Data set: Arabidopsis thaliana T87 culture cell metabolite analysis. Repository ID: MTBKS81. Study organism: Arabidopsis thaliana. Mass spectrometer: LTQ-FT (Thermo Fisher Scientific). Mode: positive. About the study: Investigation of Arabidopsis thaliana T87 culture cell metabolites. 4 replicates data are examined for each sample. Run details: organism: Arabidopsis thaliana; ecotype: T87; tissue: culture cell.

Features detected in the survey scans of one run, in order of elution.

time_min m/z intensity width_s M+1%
10.42 210.061 1.5e5 30 -
10.55 210.061 5.1e4 13 24
10.58 500.049 5.7e4 36 -
10.90 294.264 5.4e4 30 16
11.02 615.036 6.3e4 53 -
11.08 402.088 9.1e4 20 -
11.11 210.061 1.4e5 5 -
11.11 407.044 1.4e5 27 -
11.14 210.060 1.6e5 17 -
11.16 500.049 6.1e4 24 49
11.21 404.035 4.8e4 14 29
11.24 210.061 1.4e5 5 -
11.64 294.264 5.9e4 40 17
11.77 332.134 5.3e4 7 14
11.98 613.160 5.1e5 6 24
11.98 307.083 2.4e5 6 25
12.00 307.080 5.8e4 6 44
12.48 332.134 6.0e4 8 12
13.03 268.104 4.1e5 6 13
13.03 268.101 9.1e4 6 12
13.36 286.092 1.0e5 8 9
13.48 284.099 8.1e4 6 9
13.69 294.264 6.2e4 32 -
13.75 342.141 6.4e4 7 14
14.09 538.128 7.5e4 22 17
14.36 286.092 1.2e5 8 12
14.74 448.146 1.4e5 8 23
14.77 249.206 4.7e4 47 18
14.93 294.264 7.0e4 108 -
15.12 294.264 5.8e4 7 -
15.68 414.286 1.3e5 10 23
15.68 207.112 9.8e4 11 16
15.69 331.165 5.4e4 9 -
17.00 294.264 8.0e4 93 -
17.54 294.264 7.2e4 23 -
17.61 786.166 1.6e5 9 27
17.93 294.264 7.4e4 113 -
18.10 294.265 5.3e4 6 -
18.11 695.320 6.9e4 8 81
19.26 623.159 5.6e4 9 32
19.27 318.118 7.6e4 13 15
19.55 702.298 2.3e5 8 45
19.55 707.253 8.6e4 8 36
19.57 685.271 4.7e4 8 31
19.75 294.264 5.9e4 6 -
19.80 295.129 1.3e5 11 19
20.17 428.177 5.6e4 16 21
20.28 1218.445 2.8e5 9 19
20.28 1218.157 8.4e4 8 -
20.28 948.233 7.4e4 7 -
20.28 1066.013 7.0e4 10 86
20.28 853.411 5.3e4 8 -
20.29 1218.731 4.3e5 8 -
20.29 1218.874 3.1e5 7 -
20.29 1066.389 2.8e5 6 -
20.29 1066.514 2.5e5 7 -
20.29 1219.018 2.1e5 8 -
20.29 1218.302 2.0e5 8 51
20.29 1219.161 1.7e5 9 -
20.29 1066.138 1.5e5 8 155
20.29 1066.890 1.3e5 8 -
20.29 1278.314 6.4e4 5 -
20.29 1249.429 4.6e4 6 -
20.31 1218.587 3.0e5 8 11
20.31 1066.263 2.3e5 8 70
20.31 948.345 7.3e4 6 -
20.31 1421.186 6.2e4 6 137
20.33 948.014 9.7e4 5 -
20.34 947.902 6.2e4 9 -
20.34 853.210 5.1e4 9 91
20.42 820.739 5.2e4 6 -
20.45 294.264 5.7e4 7 -
20.59 1165.981 5.3e4 6 -
20.59 1166.125 4.7e4 8 -
20.60 1166.268 5.3e4 9 -
20.62 420.114 5.0e4 18 -
20.71 700.282 5.9e4 7 30
20.88 741.225 1.2e6 7 33
20.88 763.207 1.3e5 8 39
20.88 370.612 1.1e5 7 30
20.88 1481.447 6.1e4 6 74
21.02 700.282 1.0e5 7 31
21.25 294.264 7.3e4 129 -
21.44 570.219 5.8e4 8 23
21.68 700.282 6.4e4 10 35
21.79 931.947 5.8e4 17 -
21.81 570.219 1.1e5 10 27
21.85 1064.940 6.9e4 12 -
21.87 1065.226 5.8e4 17 -
21.87 1064.510 5.8e4 13 -
21.87 931.822 4.7e4 13 -
21.90 1065.083 7.0e4 15 -
21.93 1064.796 8.5e4 16 -
21.93 1064.653 8.0e4 16 -
21.93 294.265 5.5e4 6 -
22.10 802.993 5.2e4 9 -
22.12 803.194 5.9e4 7 -
22.18 570.219 6.3e4 10 26
22.44 871.592 5.0e4 8 -
22.46 1016.856 5.1e4 9 -
22.70 846.246 9.2e4 6 46
22.78 790.293 7.6e4 7 41
22.83 880.360 5.4e4 7 54
22.84 595.167 4.9e5 7 37
22.84 617.149 7.7e4 7 32
22.89 294.264 5.0e4 6 -
22.90 696.251 9.7e4 8 33
23.07 1207.969 6.6e4 15 -
23.07 1057.222 4.8e4 9 -
23.09 540.245 1.9e5 9 28
23.10 545.200 6.7e4 7 30
23.12 1208.253 5.4e4 5 -
23.12 1208.111 4.9e4 14 -
23.12 520.182 4.9e4 8 -
23.15 750.779 4.9e4 7 -
23.18 352.161 8.2e4 10 24
23.18 1207.826 4.6e4 16 -
23.19 750.863 5.1e4 8 -
23.22 921.672 4.7e4 5 -
23.31 218.102 6.2e4 9 -
23.65 1033.019 9.3e4 8 112
23.71 681.167 7.2e4 7 42
23.79 1190.684 5.8e4 12 -
23.91 294.264 7.3e4 63 -
23.97 249.206 4.6e4 36 -
23.99 538.217 8.8e4 10 26
23.99 669.271 5.3e4 7 51
24.00 1058.424 4.1e5 7 61
24.00 540.245 1.7e5 10 27
24.00 699.281 1.5e5 6 49
24.00 1058.379 6.4e4 6 53
24.00 529.212 5.1e4 6 49
24.02 503.192 1.2e6 7 26
24.02 538.229 6.2e5 11 31
24.02 1063.379 1.6e5 8 66
24.02 503.181 1.5e5 9 31
24.02 543.185 1.4e5 12 36
24.02 251.596 8.1e4 7 24
24.02 545.200 6.1e4 10 -
24.08 927.982 5.0e4 6 -
24.11 830.459 4.9e4 7 -
24.23 736.319 5.6e4 9 47
24.25 954.117 7.9e4 5 -
24.26 954.175 6.1e4 6 -
24.26 772.668 5.6e4 4 -
24.28 901.275 8.2e4 5 -
24.28 901.111 5.3e4 8 -
24.29 853.948 5.7e4 9 -
24.29 954.056 5.3e4 6 -
24.29 1013.813 5.3e4 11 -
24.31 718.275 7.7e4 7 41
24.31 811.301 5.2e4 8 -
24.31 854.054 5.0e4 13 -
24.31 1013.935 4.9e4 4 -
24.32 811.351 6.0e4 6 -
24.32 811.200 5.2e4 10 -
24.36 853.684 5.9e4 7 -
24.42 853.840 5.6e4 17 -
24.43 579.172 9.0e4 8 30
24.48 503.192 1.7e5 8 32
24.49 538.229 1.9e5 9 29
24.49 543.185 6.6e4 7 25
24.49 1058.425 5.2e4 9 60
24.51 699.266 1.2e5 9 38
24.52 734.303 1.1e5 8 -
24.54 924.309 6.1e4 7 -
24.59 923.974 6.4e4 6 -
24.68 552.208 6.2e4 7 36
25.01 554.946 6.7e4 7 85
25.08 552.209 2.1e5 10 31
25.08 557.164 5.9e4 8 36
25.12 294.264 5.1e4 8 -
25.30 1015.976 5.2e4 5 -
25.34 1016.158 5.6e4 6 -
25.35 1016.254 7.0e4 4 -
25.35 1241.530 4.9e4 11 -
25.37 1117.576 7.8e4 4 -
25.37 1241.752 5.3e4 12 -
25.38 1241.642 7.9e4 5 -
25.38 1117.676 4.9e4 8 -
25.41 1241.419 4.6e4 7 -
25.46 784.937 1.8e5 7 -
25.46 1117.777 5.8e4 4 -
25.46 1045.576 5.6e4 7 122
25.47 784.686 1.8e5 7 61
25.47 784.435 1.1e5 7 48
25.49 1117.473 4.7e4 16 -
25.49 1015.885 4.6e4 6 -
25.52 294.264 5.9e4 87 -
25.57 748.282 1.1e5 9 39
25.61 624.230 5.0e4 7 -
25.64 726.383 1.0e5 7 90
25.69 1467.895 4.9e4 8 -
25.69 1467.492 4.7e4 7 -
25.70 1467.693 6.5e4 6 -
25.73 729.277 7.1e4 14 -
25.93 1494.028 4.8e4 7 -
25.95 1307.146 5.4e4 7 102
25.97 1307.399 7.8e4 9 -
25.97 1307.274 7.3e4 6 -
25.97 1162.243 6.0e4 8 -
26.46 733.391 9.3e4 7 71
26.79 1038.964 4.7e4 6 -
26.84 681.256 6.1e4 8 37
27.05 502.172 6.9e4 10 31
27.11 626.224 2.0e5 8 31
27.64 502.172 7.8e4 9 26
27.96 1051.190 8.0e4 5 -
27.97 457.208 9.3e4 13 29
27.99 474.234 4.8e4 10 -
28.01 294.264 5.2e4 68 -
28.04 934.448 5.0e4 8 -
28.05 989.475 8.0e4 14 -
28.07 989.592 5.4e4 8 -
28.08 1121.403 7.5e4 4 -
28.10 1201.146 6.9e4 5 -
28.10 1305.192 6.7e4 12 -
28.10 1305.412 5.4e4 11 -
28.10 1201.503 5.1e4 9 -
28.10 934.840 4.9e4 8 -
28.10 1142.547 4.7e4 9 -
28.11 1201.073 5.6e4 9 -
28.11 1121.472 5.4e4 19 -
28.11 1142.356 4.9e4 12 -
28.11 989.358 4.8e4 11 41
28.13 1201.217 5.8e4 11 -
28.13 989.414 5.8e4 14 -
28.13 1142.231 5.1e4 3 -
28.13 1053.945 4.7e4 8 -
28.13 1121.201 4.7e4 12 37
28.14 1305.052 5.9e4 11 123
28.14 1051.318 5.9e4 14 -
28.14 1305.267 5.7e4 7 -
28.14 1051.065 5.7e4 7 -
28.14 989.535 5.4e4 11 -
28.16 1305.340 7.2e4 5 -
28.16 1218.382 5.7e4 20 -
28.16 1218.516 5.2e4 10 -
28.17 1218.449 5.3e4 13 -
28.17 1075.102 5.2e4 5 -
28.19 1051.380 9.0e4 5 -
28.19 1201.288 6.4e4 7 -
28.19 934.560 5.4e4 16 -
28.19 1053.882 5.0e4 16 -
28.19 1201.431 4.8e4 13 -
28.19 934.783 4.7e4 9 -
28.20 1121.270 5.4e4 15 -
28.22 1218.181 4.7e4 18 -
28.23 934.670 6.1e4 4 -
28.23 1075.161 5.6e4 7 -
28.26 1142.420 6.5e4 15 -
28.26 1142.043 5.1e4 12 -
28.36 1121.203 5.2e4 4 -
28.48 989.298 4.7e4 11 -
28.54 1051.193 6.4e4 5 -
28.57 989.473 5.0e4 9 -
28.59 989.414 5.2e4 6 28
28.71 1053.820 4.9e4 11 -
28.77 988.354 7.1e4 8 -
28.77 1119.934 6.9e4 8 -
28.77 1200.074 6.5e4 15 -
28.77 1050.942 4.8e4 5 -
28.78 1050.381 1.1e5 16 -
28.78 933.506 4.8e4 14 -
28.80 988.066 7.4e4 12 -
28.82 1119.470 1.5e5 12 -
28.82 987.297 9.5e4 12 56
28.82 1291.701 8.2e4 5 -
28.82 1121.335 6.7e4 15 -
28.82 988.180 5.8e4 14 -
28.82 933.448 5.3e4 14 -
28.83 932.614 1.9e5 6 -
28.83 932.783 1.8e5 8 -
28.83 1118.936 1.8e5 12 -
28.83 1050.316 1.2e5 5 -
28.83 1119.871 9.6e4 9 -
28.83 1398.842 9.3e4 14 -
28.83 933.569 9.0e4 4 -
28.83 1200.431 8.5e4 15 121
28.83 839.654 6.0e4 11 -
28.83 1048.816 5.4e4 5 -
28.83 1200.144 5.2e4 8 -
28.83 1401.088 5.0e4 5 -
28.83 1202.935 4.8e4 6 -
28.85 1199.003 2.9e5 11 -
28.85 987.535 2.5e5 11 33
28.85 1049.127 2.4e5 9 -
28.85 1049.379 2.1e5 12 -
28.85 1198.933 2.0e5 13 -
28.85 1119.405 1.9e5 7 36
28.85 987.653 1.9e5 14 -
28.85 1049.568 1.8e5 10 82
28.85 1049.004 1.7e5 5 23
28.85 1198.860 1.7e5 11 -
28.85 1198.788 1.4e5 12 132
28.85 1291.394 1.4e5 7 -
28.85 1119.606 1.3e5 5 62
28.85 1050.505 1.3e5 9 -
28.85 1291.159 1.3e5 8 -
28.85 1398.925 1.2e5 9 -
28.85 1118.869 1.1e5 11 285
28.85 987.828 1.1e5 12 49
28.85 1120.271 1.1e5 14 42
28.85 1049.694 1.0e5 12 92
28.85 988.593 9.5e4 10 -
28.85 932.504 9.2e4 6 259
28.85 1049.756 8.9e4 9 -
28.85 1050.631 8.6e4 9 -
28.85 1290.776 8.3e4 8 35
28.85 989.063 7.7e4 8 -
28.85 1120.136 7.6e4 5 111
28.85 1200.290 6.6e4 6 -
28.85 988.946 6.0e4 14 -
28.85 990.474 5.8e4 5 62
28.85 1123.471 5.8e4 20 -
28.85 1203.575 4.9e4 5 -
28.85 988.238 4.7e4 11 -
28.86 1049.255 2.9e5 11 -
28.86 987.769 2.7e5 5 23
28.86 1291.236 2.1e5 6 -
28.86 932.727 2.0e5 9 -
28.86 987.417 1.9e5 11 54
28.86 1118.804 1.6e5 14 193
28.86 932.560 1.4e5 5 84
28.86 1398.508 1.3e5 13 -
28.86 1291.007 1.2e5 13 -
28.86 1198.715 1.2e5 6 132
28.86 1050.881 1.0e5 5 -
28.86 1201.003 9.9e4 17 -
28.86 1294.467 9.4e4 10 -
28.86 1199.362 9.4e4 19 -
28.86 989.360 9.1e4 7 -
28.86 883.689 8.1e4 18 -
28.86 1119.672 7.9e4 11 -
28.86 1120.004 7.4e4 9 123
28.86 989.299 6.4e4 10 -
28.86 934.509 5.6e4 14 -
28.86 1118.669 4.6e4 5 -
28.88 1049.191 2.5e5 13 39
28.88 1049.444 2.0e5 9 -
28.88 1199.148 2.0e5 9 -
28.88 1291.084 1.2e5 9 -
28.88 933.004 1.2e5 7 -
28.88 1050.814 9.9e4 6 74
28.88 1123.403 7.6e4 5 -
28.88 1120.938 6.8e4 12 -
28.88 1198.645 6.4e4 19 -
28.88 1120.205 6.3e4 15 -
28.88 883.741 6.1e4 15 -
28.88 883.583 6.0e4 11 -
28.88 934.562 5.5e4 13 -
28.88 883.848 5.2e4 12 -
28.89 987.593 3.0e5 10 -
28.89 987.475 2.9e5 7 23
28.89 1049.318 2.7e5 10 -
28.89 1119.071 2.2e5 11 31
28.89 1199.075 2.1e5 14 -
28.89 987.710 1.9e5 10 51
28.89 1119.271 1.9e5 14 -
28.89 1291.315 1.5e5 9 30
28.89 1051.006 1.1e5 7 -
28.89 1290.929 1.1e5 9 -
28.89 987.889 1.0e5 12 -
28.89 883.535 1.0e5 7 -
28.89 1052.258 1.0e5 13 35
28.89 1398.757 9.8e4 10 -
28.89 935.174 9.7e4 10 -
28.89 988.006 9.2e4 8 71
28.89 1120.736 8.6e4 7 -
28.89 1050.690 8.1e4 14 99
28.89 1399.091 7.9e4 11 -
28.89 987.239 7.8e4 15 -
28.89 1122.338 7.5e4 11 -
28.89 1054.571 7.1e4 8 -
28.89 933.117 6.7e4 14 -
28.89 1048.882 6.7e4 11 -
28.89 1125.272 6.7e4 6 -
28.89 934.281 5.8e4 4 -
28.89 1049.942 5.7e4 8 -
28.89 1122.871 5.2e4 6 -
28.89 1293.006 5.1e4 6 -
28.91 1049.065 1.8e5 9 56
28.91 988.652 1.7e5 5 29
28.91 1199.433 1.5e5 6 -
28.91 990.065 1.4e5 8 -
28.91 1398.591 1.3e5 12 -
28.91 989.829 9.1e4 13 -
28.91 1120.872 8.6e4 10 -
28.91 935.229 8.4e4 17 -
28.91 934.338 8.1e4 12 -
28.91 990.418 8.0e4 14 -
28.91 1121.204 7.2e4 13 -
28.91 1200.219 7.1e4 19 -
28.91 1201.716 5.8e4 6 218
28.92 1119.004 2.4e5 15 -
28.92 1122.004 1.6e5 5 -
28.92 1049.505 1.6e5 9 -
28.92 1051.945 1.3e5 5 -
28.92 1290.850 1.2e5 7 -
28.92 1201.935 1.1e5 14 81
